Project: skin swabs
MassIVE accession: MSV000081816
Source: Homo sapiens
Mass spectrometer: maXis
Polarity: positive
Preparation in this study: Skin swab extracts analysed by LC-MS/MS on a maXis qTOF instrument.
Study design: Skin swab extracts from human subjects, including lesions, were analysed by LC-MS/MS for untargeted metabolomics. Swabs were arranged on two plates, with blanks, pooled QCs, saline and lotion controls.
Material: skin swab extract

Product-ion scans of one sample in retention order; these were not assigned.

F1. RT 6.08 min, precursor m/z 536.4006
Mass	I(rel) [%]
254.247	100.0
255.249	17.2
492.391	15.1
493.321	5.1
134.089	4.5
287.146	4.5
221.140	4.4
493.381	3.9
533.390	3.7
255.287	3.3
199.096	3.2
274.149	3.0
240.237	2.8
89.060	2.8
303.141	2.8
254.312	2.7
534.374	2.7
526.286	2.6
255.322	2.6
212.240	2.6
318.696	2.6
299.077	2.4
471.347	2.4
183.177	2.3
129.089	2.3
522.414	2.2
166.086	2.1
177.114	2.1

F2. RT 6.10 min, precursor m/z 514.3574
Mass	I(rel) [%]
471.348	100.0
457.331	96.7
411.326	50.2
393.321	39.6
247.171	36.0
403.237	35.1
203.184	34.3
425.350	32.1
133.083	30.0
351.305	27.4
421.317	27.0
187.150	23.8
512.423	22.8
237.186	22.2
165.089	22.0
512.333	20.2
511.342	20.1
189.167	19.3
195.106	18.3
241.196	16.8
323.205	16.6
512.757	16.6
254.211	15.9
165.164	15.7
227.183	15.6
499.345	15.6
227.146	14.5
207.104	14.4

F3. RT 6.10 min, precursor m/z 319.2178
Mass	I(rel) [%]
263.164	100.0
273.223	74.4
217.156	67.7
317.209	51.4
255.216	34.2
257.224	34.1
303.227	33.3
264.167	32.7
301.215	31.8
193.123	28.0
199.152	25.4
302.216	21.4
173.130	20.5
275.241	20.2
205.121	19.2
147.118	19.0
217.123	17.7
171.083	17.0
95.084	16.1
125.100	16.0
201.164	15.5
163.112	15.4
271.212	14.9
123.118	14.6
133.108	14.3
218.110	13.4
227.144	13.4
210.162	13.2

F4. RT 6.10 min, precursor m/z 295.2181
Mass	I(rel) [%]
277.214	100.0
179.143	51.8
93.068	24.6
100.084	17.7
121.103	15.7
279.181	15.2
122.113	13.4
151.110	13.4
204.113	13.4
133.100	13.1
279.221	13.1
176.149	12.8
180.147	12.8
127.116	12.6
107.082	11.5
135.113	11.5
254.246	11.0
278.227	10.8
85.081	10.7
163.111	10.5
219.213	10.0
259.185	9.3
109.098	9.2
163.045	8.9
293.204	8.7
249.225	7.9
275.227	7.7
281.906	7.4

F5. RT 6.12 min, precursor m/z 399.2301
Mass	I(rel) [%]
319.284	100.0
151.096	35.0
320.288	22.7
133.086	11.1
89.059	10.0
152.100	5.0
257.245	3.4
107.070	2.5
169.196	2.4

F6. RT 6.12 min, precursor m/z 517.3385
Mass	I(rel) [%]
471.353	100.0
472.352	69.2
515.265	58.2
457.332	58.0
515.373	45.4
249.180	44.4
237.179	39.4
173.138	38.2
413.350	32.0
439.329	30.3
125.094	29.1
109.093	28.6
177.114	28.2
514.383	27.7
368.210	26.3
187.149	25.3
438.370	25.3
391.713	25.1
133.092	24.6
514.818	23.6
317.262	22.0
508.343	21.0
421.219	20.8
203.175	20.5
89.064	20.3
514.347	20.0
403.241	19.8
421.353	19.6

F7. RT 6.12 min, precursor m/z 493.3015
Mass	I(rel) [%]
254.246	100.0
453.157	59.0
373.210	53.3
375.213	52.2
491.341	35.4
133.084	32.7
374.213	31.5
208.080	27.7
243.149	24.9
286.243	24.5
198.121	22.9
353.151	22.2
479.325	21.3
249.172	21.1
445.310	20.9
204.995	20.0
287.136	20.0
119.053	19.7
199.168	19.7
201.163	19.3
202.962	19.3
119.070	19.0
131.106	19.0
414.209	19.0
219.161	18.6
359.295	18.6
265.207	18.4
311.102	18.4

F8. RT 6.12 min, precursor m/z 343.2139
Mass	I(rel) [%]
163.074	100.0
341.206	44.3
325.207	22.4
341.268	19.2
164.089	17.1
229.076	15.4
327.199	15.4
327.265	15.4
149.129	14.9
88.041	12.9
105.033	10.6
255.214	10.3
327.151	9.7
282.290	9.3
326.225	9.0
297.158	8.4
199.143	7.7
308.270	7.7
303.244	7.2
163.887	4.9
173.215	4.1

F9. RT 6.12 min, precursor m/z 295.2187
Mass	I(rel) [%]
277.215	100.0
147.114	27.2
179.146	25.0
161.134	21.1
278.225	20.5
79.053	19.5
279.238	19.4
241.193	18.1
107.085	17.6
99.079	16.1
95.087	13.8
171.120	13.8
135.112	13.3
173.133	11.4
151.109	11.0
163.143	11.0
107.122	10.7
155.142	10.3
111.094	10.1
113.092	9.9
161.094	9.5
133.101	9.2
109.109	9.1
83.082	8.9
165.129	8.9
277.282	8.8
175.108	8.5
237.119	8.5

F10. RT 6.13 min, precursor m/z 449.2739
Mass	I(rel) [%]
254.251	100.0
255.249	36.1
240.229	31.7
365.140	30.9
447.272	25.1
372.311	18.5
397.251	18.5
254.280	17.8
437.651	17.4
419.169	15.7
203.112	15.5
321.211	15.5
83.085	13.8
165.125	13.8
442.199	13.8
409.134	13.1
215.091	12.9
331.232	12.4
390.313	12.2
133.083	11.9
287.179	11.5
421.185	11.5
168.108	11.3
215.146	11.2
230.245	11.2
321.242	11.2
401.182	11.2
413.203	11.0

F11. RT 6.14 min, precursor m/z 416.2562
Mass	I(rel) [%]
319.283	100.0
151.096	19.0
320.283	18.9
336.319	8.0
133.087	5.5
392.174	4.7
353.325	4.2
321.290	3.6
399.238	3.5
117.086	3.4
369.176	3.4
327.186	3.3
177.128	3.2
181.104	3.2
371.320	3.2
152.098	3.1
413.326	2.9
124.986	2.9
355.217	2.9
398.342	2.8
267.242	2.7
279.208	2.6
385.192	2.6
151.138	2.6
302.053	2.4
321.239	2.4
161.132	2.4
214.128	2.4

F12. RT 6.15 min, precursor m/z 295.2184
Mass	I(rel) [%]
277.216	100.0
278.217	30.8
295.221	14.1
149.059	12.2
81.070	11.7
171.116	11.3
293.169	9.5
133.100	8.2
173.134	7.4
293.210	7.3
259.200	7.2
242.225	7.1
242.198	6.9
145.099	6.8
161.135	6.7
238.979	6.6
235.172	6.3
97.066	6.2
111.080	5.9
251.125	5.7
182.127	5.6
251.240	5.3
123.124	5.2
249.228	5.1
213.183	5.0
273.101	5.0
197.129	4.9
109.063	4.7

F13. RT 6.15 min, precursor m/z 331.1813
Mass	I(rel) [%]
203.106	100.0
229.117	34.4
329.209	28.7
243.148	23.0
204.110	22.7
308.908	20.6
105.070	19.9
149.099	19.8
225.127	19.8
243.185	19.1
285.184	17.2
157.076	16.0
241.178	15.3
273.259	15.3
236.211	13.2
195.078	12.7
317.173	12.7
201.091	12.5
129.053	12.2
210.103	11.9
271.137	11.9
189.165	11.5
213.128	11.3
269.195	11.3
315.251	11.2
161.134	11.0
197.142	10.7
215.112	10.5

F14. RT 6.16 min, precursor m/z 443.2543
Mass	I(rel) [%]
363.310	100.0
364.314	21.9
195.124	12.1
89.059	4.8
133.086	3.3
365.318	3.3
257.245	2.5

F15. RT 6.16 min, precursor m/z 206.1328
Mass	I(rel) [%]
188.127	100.0
170.120	92.7
102.051	32.3
189.169	29.0
158.114	23.3
76.073	21.7
189.127	19.3

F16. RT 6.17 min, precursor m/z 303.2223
Mass	I(rel) [%]
193.122	100.0
257.226	74.4
147.118	29.2
109.101	19.9
258.235	19.9
194.122	19.0
285.220	18.0
149.132	13.5
165.127	13.0
229.193	12.5
205.125	12.2
202.177	12.0
179.109	11.8
159.115	11.3
201.165	9.8
173.132	9.6
187.148	9.2
206.121	8.7
123.115	8.2
215.176	7.8
133.101	7.3
248.168	6.9
151.108	6.9
197.133	6.6
254.876	6.4
112.119	6.4
117.075	6.1
119.076	6.1

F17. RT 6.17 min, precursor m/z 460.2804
Mass	I(rel) [%]
363.310	100.0
380.336	22.3
364.314	20.7
195.120	11.4
133.088	6.3
89.057	5.8
381.338	5.3
365.318	3.5
254.246	2.2
363.251	2.1
113.133	2.1

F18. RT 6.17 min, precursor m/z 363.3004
Mass	I(rel) [%]
195.123	100.0
133.086	88.7
89.061	84.5
196.123	40.0
257.283	37.4
177.115	33.0
169.190	29.3
285.224	28.8
107.070	27.5
359.835	25.7
340.916	24.3
301.256	23.3
217.098	20.9
197.139	20.7
282.180	19.1
183.202	18.6
176.158	18.1
267.222	17.5
276.270	17.5
361.290	17.5
321.236	16.7
361.222	16.7
303.222	16.2
163.144	15.4
289.212	14.9
273.219	14.1
257.232	13.1
195.090	6.5

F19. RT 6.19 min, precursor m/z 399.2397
Mass	I(rel) [%]
299.163	100.0
199.070	39.1
101.094	16.3
300.166	9.8
119.085	8.4
143.011	6.7
121.102	6.5
227.140	6.2
229.040	6.2
225.085	5.9
319.287	5.3
147.083	4.9
397.350	4.9
210.122	4.8
243.135	4.8
319.238	4.7
264.124	4.5
355.216	4.4
277.221	4.3
379.216	4.1
111.119	4.0
218.119	4.0
352.292	4.0
245.183	3.9
257.230	3.9
261.164	3.8
383.273	3.7
243.103	3.7

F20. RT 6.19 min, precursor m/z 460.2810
Mass	I(rel) [%]
363.309	100.0
380.342	19.8
364.312	16.0
133.085	12.0
195.122	10.3
89.061	9.2
460.276	5.2
147.104	4.5
213.219	3.9
443.286	3.3
457.308	3.1
258.076	2.9
458.370	2.9
151.083	2.7
381.338	2.7
161.137	2.6
416.278	2.6
169.011	2.6
423.326	2.6
97.100	2.6
339.281	2.6
309.271	2.4
191.121	2.4
397.138	2.4
365.316	2.4
419.243	2.4
398.358	2.3
319.318	2.2

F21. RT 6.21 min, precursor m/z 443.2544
Mass	I(rel) [%]
363.311	100.0
364.316	16.8
381.155	10.4
363.363	8.1
441.327	7.7
133.084	7.4
195.121	6.9
427.302	6.8
365.320	5.9
178.115	5.3
428.319	5.1
405.307	4.5
165.092	4.3
221.158	4.1
173.125	3.4
87.041	3.3
257.257	3.2
89.050	3.2
177.113	3.1
227.166	3.1
423.353	3.1
137.092	3.0
113.131	2.9
215.200	2.9
321.236	2.8
250.052	2.8
408.281	2.7
114.136	2.7

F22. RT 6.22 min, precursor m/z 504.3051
Mass	I(rel) [%]
407.337	100.0
424.363	62.5
425.369	26.5
408.340	23.5
239.148	14.6
133.085	12.9
407.299	6.6
440.152	6.0
381.114	5.9
124.080	5.5
408.418	5.2
265.166	4.5
487.304	4.3
199.017	4.2
429.325	4.1
199.151	4.0
349.059	4.0
188.996	3.9
241.228	3.9
442.178	3.8
147.125	3.7
219.172	3.7
311.038	3.7
435.147	3.7
210.115	3.6
87.043	3.5
167.139	3.5
387.173	3.5

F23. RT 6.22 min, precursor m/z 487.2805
Mass	I(rel) [%]
407.337	100.0
408.340	38.5
239.151	13.7
89.059	8.9
133.083	5.2
257.247	5.0
442.190	4.7
419.175	4.6
471.335	4.2
407.296	4.2
424.182	3.6
363.311	3.6
409.344	3.2
401.162	3.1
384.152	3.1
485.301	2.8
177.113	2.8
111.119	2.5
470.336	2.5
142.093	2.4
213.219	2.4
144.066	2.4
240.156	2.3
385.159	2.3
185.088	2.2
195.120	2.2
472.329	2.0

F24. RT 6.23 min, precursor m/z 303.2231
Mass	I(rel) [%]
193.122	100.0
257.226	93.1
109.101	47.8
179.107	31.7
201.165	26.4
123.117	20.1
258.230	18.5
125.131	18.3
285.220	17.7
205.125	17.0
147.114	16.7
255.210	14.5
133.100	13.1
194.121	11.2
149.131	9.8
247.163	9.7
256.219	9.6
301.216	9.5
275.236	6.9
189.164	6.4
180.112	6.2
286.225	6.2
113.058	6.0
95.082	5.9
267.214	5.5
148.118	5.4
159.117	5.3
222.151	4.5

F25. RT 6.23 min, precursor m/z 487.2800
Mass	I(rel) [%]
407.338	100.0
408.340	27.2
133.086	11.4
239.150	10.2
257.245	7.1
89.059	6.8
409.339	6.1
227.197	5.6
365.145	3.9
301.272	3.5
419.168	3.3
177.114	3.2
134.091	3.2
383.156	3.0
90.063	3.0
407.393	2.7
453.330	2.7
169.193	2.6
460.204	2.5
471.323	2.4
424.197	2.4
401.179	2.2
195.127	2.1

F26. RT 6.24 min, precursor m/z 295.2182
Mass	I(rel) [%]
277.216	100.0
278.218	31.4
95.048	16.0
161.130	7.5
249.215	7.5
271.151	7.1
109.100	6.9
165.128	6.8
232.214	6.4
260.191	5.2
151.109	5.2
166.134	5.0
173.155	4.9
109.063	4.7
274.238	3.7
276.018	3.0
275.053	2.4
119.084	2.4

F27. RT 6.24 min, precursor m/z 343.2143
Mass	I(rel) [%]
325.214	100.0
326.213	33.1
255.215	6.5
262.279	6.4
341.204	5.1
291.268	3.7
341.267	3.4
303.232	3.3
325.013	3.2
205.184	3.2
127.070	2.9
191.185	2.9
240.046	2.8
173.028	2.8
299.159	2.7
230.066	2.7
203.067	2.6
191.138	2.5
325.320	2.3
325.266	2.3
193.046	2.2
304.234	2.2
278.204	2.1

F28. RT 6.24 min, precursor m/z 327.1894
Mass	I(rel) [%]
267.174	100.0
325.213	95.4
91.053	89.4
176.074	76.8
226.063	74.9
107.084	62.3
309.297	59.6
285.148	54.3
242.204	47.7
212.031	46.4
222.870	46.4
159.007	43.7
295.169	43.7
262.108	40.4
127.149	39.8
177.113	39.8
303.226	35.8
281.037	30.5
285.347	25.8
198.096	23.2
307.304	21.2
267.705	17.2
273.725	16.6
185.043	15.9

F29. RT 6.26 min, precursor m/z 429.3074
Mass	I(rel) [%]
227.200	100.0
315.182	20.5
228.202	17.3
427.294	16.3
335.159	13.7
234.960	13.4
121.101	12.9
247.131	11.2
183.071	10.9
276.162	10.4
101.094	10.3
183.180	10.2
207.175	10.2
155.185	10.1
191.176	9.9
149.027	9.7
215.176	9.5
259.147	9.1
348.132	9.0
159.115	8.8
285.177	8.8
259.236	8.5
131.070	8.4
217.195	8.4
410.334	8.4
414.319	8.4
211.113	8.3
372.157	8.0

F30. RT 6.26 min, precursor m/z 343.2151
Mass	I(rel) [%]
325.211	100.0
326.222	33.5
95.082	13.2
303.236	11.3
184.146	10.6
175.142	10.5
262.285	10.5
251.063	10.0
183.218	9.3
341.196	9.0
143.067	8.6
229.206	8.6
327.184	8.4
295.204	8.0
249.181	7.9
217.195	7.7
337.930	7.4
341.047	6.7
303.190	4.6
325.919	4.0
327.227	2.9
